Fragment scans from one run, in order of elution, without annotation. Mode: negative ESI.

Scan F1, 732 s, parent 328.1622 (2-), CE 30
(328.162,100%)
(96.960,33%)
(75.009,24%)
(481.299,16%)
(85.029,12%)
(68.103,7%)
(482.302,6%)
(581.315,5%)
(113.024,5%)
(97.440,4%)
(59.014,2%)
(95.013,2%)
(57.034,2%)
(249.224,2%)
(71.014,2%)
(535.302,2%)
(72.993,2%)
(509.205,2%)
(463.288,1%)
(359.685,1%)
(276.720,1%)

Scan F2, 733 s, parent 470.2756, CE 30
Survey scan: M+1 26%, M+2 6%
(61.988,100%)

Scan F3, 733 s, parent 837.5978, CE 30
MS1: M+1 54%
(837.598,100%)
(407.280,70%)
(408.283,13%)
(429.261,8%)
(93.065,6%)

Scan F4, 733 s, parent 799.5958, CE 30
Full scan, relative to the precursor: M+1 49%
(407.280,100%)
(408.283,14%)

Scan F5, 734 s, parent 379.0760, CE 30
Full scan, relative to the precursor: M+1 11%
(219.026,100%)
(259.038,90%)
(279.045,73%)
(299.051,69%)
(239.032,61%)
(319.057,56%)
(379.076,45%)
(199.020,34%)
(175.036,21%)
(339.064,17%)
(171.025,15%)
(195.043,15%)
(191.032,10%)
(291.232,9%)
(359.067,9%)
(215.049,8%)
(179.031,6%)
(335.223,5%)
(219.005,5%)

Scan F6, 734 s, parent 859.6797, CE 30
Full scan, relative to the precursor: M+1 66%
(407.280,100%)
(408.284,16%)
(859.684,4%)

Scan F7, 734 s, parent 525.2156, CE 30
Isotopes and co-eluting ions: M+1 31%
(116.928,100%)
(68.089,27%)
(407.280,14%)
(117.928,7%)
(408.283,7%)
(117.019,6%)
(437.122,5%)
(210.087,5%)
(129.093,4%)
(59.913,4%)

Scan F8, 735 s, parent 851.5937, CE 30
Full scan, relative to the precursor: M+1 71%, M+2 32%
(443.256,100%)
(407.278,29%)
(444.260,20%)
(772.799,12%)
(408.282,7%)
(613.039,7%)
(564.353,7%)
(349.196,6%)
(157.038,6%)
(88.052,5%)

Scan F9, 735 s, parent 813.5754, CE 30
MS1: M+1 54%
(405.264,100%)
(407.280,27%)
(406.268,14%)
(813.575,8%)

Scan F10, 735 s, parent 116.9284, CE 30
(97.437,100%)
(97.443,41%)
(80.978,25%)
(64.719,23%)
(79.945,22%)
(99.154,20%)
(89.744,19%)
(58.786,18%)
(52.160,18%)

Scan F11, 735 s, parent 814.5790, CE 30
(407.280,100%)

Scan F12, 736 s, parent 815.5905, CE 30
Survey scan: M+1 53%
(407.280,100%)
(408.283,14%)
(815.592,6%)

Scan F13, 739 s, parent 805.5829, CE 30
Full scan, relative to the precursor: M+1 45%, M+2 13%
(805.583,100%)
(391.285,86%)
(392.288,8%)
(409.294,6%)

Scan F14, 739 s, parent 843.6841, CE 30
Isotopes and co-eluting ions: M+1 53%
(391.285,100%)
(392.289,16%)
(843.684,10%)
(409.296,7%)

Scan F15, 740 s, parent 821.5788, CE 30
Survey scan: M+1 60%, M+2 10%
(821.578,100%)
(407.280,48%)
(391.285,25%)
(68.090,19%)
(61.988,8%)
(408.287,6%)
(429.264,4%)
(540.918,3%)
(147.847,3%)

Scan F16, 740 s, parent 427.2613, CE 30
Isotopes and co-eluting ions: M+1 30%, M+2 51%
(67.883,100%)
(427.260,63%)
(79.957,29%)
(138.930,12%)
(255.207,11%)
(63.941,11%)

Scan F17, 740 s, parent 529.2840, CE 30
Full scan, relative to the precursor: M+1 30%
(529.282,100%)
(68.033,11%)
(96.960,7%)
(61.988,4%)
(79.957,3%)
(483.182,2%)
(54.953,2%)
(391.743,2%)
(279.259,2%)
(303.914,2%)

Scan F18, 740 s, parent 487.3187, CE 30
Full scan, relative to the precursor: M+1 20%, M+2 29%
(487.323,100%)
(61.988,16%)
(201.885,6%)
(163.956,5%)
(79.957,5%)

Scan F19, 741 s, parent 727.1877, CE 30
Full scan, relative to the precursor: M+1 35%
(67.827,100%)
(67.831,66%)
(97.436,42%)
(97.442,40%)
(93.340,21%)
(412.096,21%)
(125.498,21%)
(99.333,18%)
(510.191,18%)
(201.423,17%)

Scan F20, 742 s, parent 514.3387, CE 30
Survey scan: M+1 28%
(96.960,100%)
(61.988,27%)
(429.263,9%)
(128.828,5%)

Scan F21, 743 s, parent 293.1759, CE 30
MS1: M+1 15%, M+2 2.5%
(221.154,100%)
(236.105,94%)
(220.147,37%)
(293.176,31%)
(71.014,8%)
(222.158,5%)
(237.109,5%)

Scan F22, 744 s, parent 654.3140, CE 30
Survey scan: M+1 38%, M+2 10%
(61.988,100%)
(591.319,11%)
(257.166,4%)

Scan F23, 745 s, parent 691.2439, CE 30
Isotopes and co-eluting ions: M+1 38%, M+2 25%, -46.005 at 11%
(645.239,100%)
(343.075,88%)
(476.165,71%)
(691.244,41%)
(425.080,30%)
(520.154,28%)
(432.175,28%)
(67.968,19%)
(67.972,18%)
(646.238,16%)
(78.959,12%)
(477.167,11%)
(625.210,10%)
(140.012,10%)
(369.090,9%)
(458.148,8%)
(344.080,8%)
(397.086,7%)
(99.926,6%)
(548.151,6%)
(299.086,6%)
(128.046,6%)

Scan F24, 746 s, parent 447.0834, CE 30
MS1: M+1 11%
(73.029,100%)
(447.084,57%)
(403.286,45%)
(61.988,40%)
(223.204,38%)
(67.064,37%)
(403.901,35%)
(333.234,34%)
(443.472,34%)
(193.966,33%)

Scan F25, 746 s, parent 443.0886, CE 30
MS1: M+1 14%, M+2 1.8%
(243.026,100%)
(323.051,89%)
(263.033,85%)
(443.089,69%)
(283.039,64%)
(303.045,62%)
(343.058,61%)
(383.070,37%)
(363.064,36%)
(219.043,33%)
(199.036,17%)
(215.032,15%)
(67.893,14%)
(423.082,13%)
(223.021,13%)
(239.049,11%)
(403.076,10%)
(324.054,7%)
(195.025,6%)
(233.042,5%)
(235.038,5%)
(284.042,5%)

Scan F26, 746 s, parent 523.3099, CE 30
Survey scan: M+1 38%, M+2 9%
(523.305,100%)
(96.960,13%)
(505.356,3%)
(152.995,2%)
(379.427,2%)

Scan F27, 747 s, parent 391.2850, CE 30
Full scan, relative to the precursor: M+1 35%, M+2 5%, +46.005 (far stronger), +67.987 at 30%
(391.286,100%)

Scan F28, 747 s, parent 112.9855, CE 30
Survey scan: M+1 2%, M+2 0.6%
(67.195,100%)
(55.345,99%)
(64.111,93%)
(73.154,90%)
(54.910,86%)
(93.425,84%)
(63.178,81%)

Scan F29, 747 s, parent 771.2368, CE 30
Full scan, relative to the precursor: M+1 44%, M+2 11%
(68.133,100%)
(97.442,42%)
(97.436,30%)
(480.644,24%)
(126.932,21%)
(66.160,20%)
(140.552,17%)
(251.217,17%)

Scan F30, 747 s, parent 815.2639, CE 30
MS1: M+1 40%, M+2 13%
(771.973,100%)
(738.134,91%)
(225.198,91%)
(347.378,86%)
(99.054,84%)
(185.924,73%)
(63.050,71%)

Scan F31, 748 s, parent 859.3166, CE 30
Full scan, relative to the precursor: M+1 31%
(407.280,100%)
(512.617,41%)
(712.963,37%)
(158.029,36%)
(125.835,31%)
(82.048,30%)

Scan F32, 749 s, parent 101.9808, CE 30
(76.133,100%)
(88.740,89%)

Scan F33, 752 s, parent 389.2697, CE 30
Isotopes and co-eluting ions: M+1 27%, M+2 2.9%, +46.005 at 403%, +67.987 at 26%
(389.269,100%)
(389.375,1%)
(389.165,1%)
(389.186,1%)

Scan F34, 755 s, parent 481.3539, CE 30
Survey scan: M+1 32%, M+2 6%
(68.021,100%)
(96.960,54%)
(481.360,31%)
(61.988,25%)
(106.050,14%)
(144.157,14%)
(98.955,14%)

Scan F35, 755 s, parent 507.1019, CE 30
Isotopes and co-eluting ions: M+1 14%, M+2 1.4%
(507.101,100%)
(287.033,88%)
(367.058,70%)
(387.064,62%)
(307.039,61%)
(327.046,49%)
(347.051,45%)
(267.027,41%)
(243.043,33%)
(407.069,31%)
(427.075,28%)
(61.988,26%)
(447.084,22%)
(259.038,17%)
(239.032,16%)
(263.049,15%)
(223.037,14%)
(283.057,11%)
(467.090,11%)
(487.096,10%)
(78.959,7%)
(268.030,7%)

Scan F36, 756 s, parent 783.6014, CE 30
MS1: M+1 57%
(391.285,100%)
(392.289,14%)
(409.296,8%)
(783.603,8%)

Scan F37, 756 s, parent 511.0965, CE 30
(67.910,100%)
(283.265,71%)
(96.960,61%)
(493.317,46%)
(511.092,24%)
(475.304,23%)
(285.035,21%)
(78.959,20%)
(449.329,19%)
(59.014,18%)
(140.011,17%)
(325.046,15%)
(425.287,15%)
(61.988,15%)
(345.055,14%)
(362.729,14%)
(200.146,14%)
(320.167,12%)
(63.956,12%)

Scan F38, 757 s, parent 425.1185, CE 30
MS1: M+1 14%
(67.998,100%)
(407.282,46%)
(381.303,23%)
(363.289,21%)
(265.217,18%)
(319.952,14%)
(263.201,14%)
(70.943,13%)
(209.845,12%)
(52.003,12%)

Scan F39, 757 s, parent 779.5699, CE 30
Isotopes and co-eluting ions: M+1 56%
(389.270,100%)
(390.273,12%)

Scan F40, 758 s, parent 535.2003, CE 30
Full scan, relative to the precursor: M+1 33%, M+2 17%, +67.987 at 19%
(445.205,100%)
(489.194,59%)
(535.203,34%)
(490.201,9%)
(446.207,8%)
(389.273,7%)
(129.121,6%)
(461.203,6%)
(455.971,5%)
(122.974,5%)
(116.055,4%)
(154.182,4%)
(407.664,4%)

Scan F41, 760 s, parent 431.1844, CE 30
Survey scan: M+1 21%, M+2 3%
(431.184,100%)
(355.167,44%)
(385.180,39%)

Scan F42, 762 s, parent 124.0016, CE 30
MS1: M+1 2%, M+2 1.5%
(84.593,100%)
(87.971,94%)
(85.128,91%)
(66.047,88%)
(114.890,86%)

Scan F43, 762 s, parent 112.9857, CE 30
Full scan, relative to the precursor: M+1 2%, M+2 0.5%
(82.593,100%)
(52.285,82%)

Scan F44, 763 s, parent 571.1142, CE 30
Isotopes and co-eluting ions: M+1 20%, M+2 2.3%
(571.112,100%)
(311.032,63%)
(331.038,54%)
(411.064,50%)
(371.051,47%)
(351.044,44%)
(431.072,43%)
(61.988,34%)
(391.057,33%)
(451.079,30%)
(287.050,26%)
(152.996,23%)
(267.044,23%)
(471.082,22%)
(491.089,20%)
(291.027,18%)
(263.032,13%)
(551.107,11%)
(283.039,10%)
(307.054,9%)
(78.959,9%)
(327.065,8%)

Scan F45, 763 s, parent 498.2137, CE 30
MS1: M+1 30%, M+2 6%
(84.009,100%)
(96.960,27%)
(68.032,18%)
(68.036,13%)
(79.986,4%)

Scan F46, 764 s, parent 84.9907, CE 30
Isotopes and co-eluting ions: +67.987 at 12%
(69.523,100%)
(60.006,39%)
(62.112,34%)

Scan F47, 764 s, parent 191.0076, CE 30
(102.949,100%)
(146.939,30%)
(87.925,7%)
(58.959,4%)

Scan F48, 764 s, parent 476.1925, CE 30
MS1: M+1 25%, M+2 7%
(61.988,100%)
(97.439,10%)
(79.724,10%)
(362.122,9%)
(50.864,9%)
(107.607,9%)

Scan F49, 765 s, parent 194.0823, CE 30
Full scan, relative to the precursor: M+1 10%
(194.082,100%)
(179.059,1%)

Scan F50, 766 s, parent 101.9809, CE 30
(64.198,100%)
(58.036,91%)

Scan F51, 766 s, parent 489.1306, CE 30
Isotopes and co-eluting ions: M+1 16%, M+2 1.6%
(489.131,100%)
(343.092,24%)
(477.826,14%)
(168.904,11%)
(458.105,11%)
(452.849,10%)
(87.923,9%)

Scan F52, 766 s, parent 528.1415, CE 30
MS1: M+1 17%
(61.988,100%)
(84.009,85%)
(69.893,17%)
(96.960,12%)
(436.048,10%)
(466.133,9%)
(471.779,8%)
(198.171,8%)
(213.219,7%)

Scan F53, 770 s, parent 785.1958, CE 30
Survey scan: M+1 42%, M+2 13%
(121.029,100%)
(209.045,78%)
(785.195,16%)
(313.072,10%)
(401.087,8%)

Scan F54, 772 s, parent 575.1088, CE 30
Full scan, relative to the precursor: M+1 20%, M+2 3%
(429.072,100%)
(575.104,71%)
(449.078,55%)
(389.061,43%)
(349.048,42%)
(522.625,40%)
(409.069,34%)
(510.936,29%)
(233.901,28%)
(108.853,28%)

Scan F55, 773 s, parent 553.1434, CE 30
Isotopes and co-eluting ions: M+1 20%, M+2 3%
(553.143,100%)
(387.100,36%)
(324.018,14%)
(329.058,13%)
(111.881,13%)
(397.992,11%)
(249.034,11%)
(202.894,9%)
(79.957,9%)

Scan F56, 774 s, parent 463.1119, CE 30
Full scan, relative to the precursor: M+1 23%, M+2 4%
(194.989,100%)
(463.112,96%)
(149.001,7%)

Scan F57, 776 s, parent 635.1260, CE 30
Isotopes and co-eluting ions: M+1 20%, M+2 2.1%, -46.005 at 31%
(635.126,100%)
(415.058,29%)
(375.043,28%)
(355.039,26%)
(395.049,23%)
(435.063,21%)
(455.071,19%)
(311.049,18%)
(615.117,15%)
(495.084,13%)
(331.056,13%)
(515.088,13%)
(475.075,13%)
(535.099,12%)
(351.062,11%)
(555.103,10%)
(575.109,9%)
(335.034,8%)
(347.050,8%)
(371.069,7%)
(327.046,6%)
(147.048,5%)

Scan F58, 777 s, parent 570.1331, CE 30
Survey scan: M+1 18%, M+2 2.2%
(61.988,100%)

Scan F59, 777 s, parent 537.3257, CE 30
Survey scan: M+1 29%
(537.325,100%)
(59.705,6%)
(59.702,1%)
(96.960,1%)

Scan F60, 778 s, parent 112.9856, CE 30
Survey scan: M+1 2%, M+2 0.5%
(53.018,100%)
(60.872,100%)
(103.580,94%)
(51.733,89%)
(74.786,89%)
(108.903,85%)

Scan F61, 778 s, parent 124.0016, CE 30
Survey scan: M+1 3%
(103.024,100%)
(108.832,93%)

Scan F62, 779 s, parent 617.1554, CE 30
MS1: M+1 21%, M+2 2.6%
(617.155,100%)
(431.105,51%)
(451.112,31%)
(566.939,12%)
(273.033,11%)
(607.970,10%)
(447.432,10%)
(198.174,10%)

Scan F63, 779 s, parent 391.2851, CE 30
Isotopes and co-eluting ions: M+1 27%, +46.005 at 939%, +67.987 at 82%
(391.285,100%)
(373.275,1%)

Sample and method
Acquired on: Thermo Scientific Q Exactive Plus
Repository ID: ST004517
